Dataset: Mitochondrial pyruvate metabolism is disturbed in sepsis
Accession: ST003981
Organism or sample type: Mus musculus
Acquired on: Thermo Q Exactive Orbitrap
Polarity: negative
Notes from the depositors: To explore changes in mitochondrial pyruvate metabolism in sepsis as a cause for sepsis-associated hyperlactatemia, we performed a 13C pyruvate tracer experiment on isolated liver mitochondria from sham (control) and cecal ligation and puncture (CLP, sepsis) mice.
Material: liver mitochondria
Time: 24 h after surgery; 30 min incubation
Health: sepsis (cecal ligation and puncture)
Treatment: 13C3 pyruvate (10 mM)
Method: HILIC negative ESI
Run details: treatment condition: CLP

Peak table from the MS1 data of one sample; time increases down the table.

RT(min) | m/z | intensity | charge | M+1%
18.57 | 161.045 | 6.7e6 | - | -
18.57 | 159.103 | 4.6e6 | - | -
18.57 | 147.030 | 1.3e6 | - | -
18.62 | 154.051 | 8.8e5 | - | -
18.65 | 426.021 | 7.3e5 | - | -
18.70 | 231.087 | 5.2e5 | - | -
18.71 | 155.002 | 5.8e6 | - | -
18.72 | 147.030 | 1.3e6 | - | -
18.78 | 116.929 | 1.4e7 | - | -
18.78 | 186.973 | 5.8e5 | - | -
18.79 | 130.944 | 1.2e7 | - | -
18.79 | 147.030 | 1.2e6 | - | -
18.82 | 99.006 | 4.9e5 | - | -
18.86 | 272.070 | 5.4e5 | - | -
18.89 | 130.944 | 1.1e7 | - | -
18.93 | 147.030 | 1.3e6 | - | -
18.93 | 212.092 | 1.0e6 | - | -
18.95 | 90.019 | 5.5e6 | - | -
18.96 | 116.929 | 1.4e7 | - | -
18.96 | 131.046 | 4.9e5 | - | -
18.97 | 103.040 | 6.3e6 | - | -
18.98 | 157.087 | 9.0e6 | - | -
18.98 | 87.009 | 5.4e6 | - | -
18.98 | 116.921 | 3.1e6 | - | -
18.98 | 178.087 | 1.2e6 | - | -
18.98 | 113.022 | 1.1e6 | - | -
19.03 | 116.929 | 1.4e7 | - | -
19.04 | 116.929 | 1.4e7 | - | -
19.06 | 90.019 | 5.0e6 | - | -
19.09 | 130.944 | 1.2e7 | - | -
19.09 | 147.030 | 1.3e6 | - | -
19.09 | 260.149 | 1.1e6 | - | -
19.11 | 492.132 | 1.1e6 | 1 | 13
19.14 | 155.002 | 5.5e6 | - | -
19.15 | 116.929 | 1.3e7 | - | -
19.16 | 147.030 | 1.3e6 | - | -
19.16 | 296.185 | 6.0e5 | - | -
19.22 | 240.087 | 5.6e5 | - | -
19.23 | 147.030 | 1.3e6 | - | -
19.31 | 147.030 | 1.4e6 | - | -
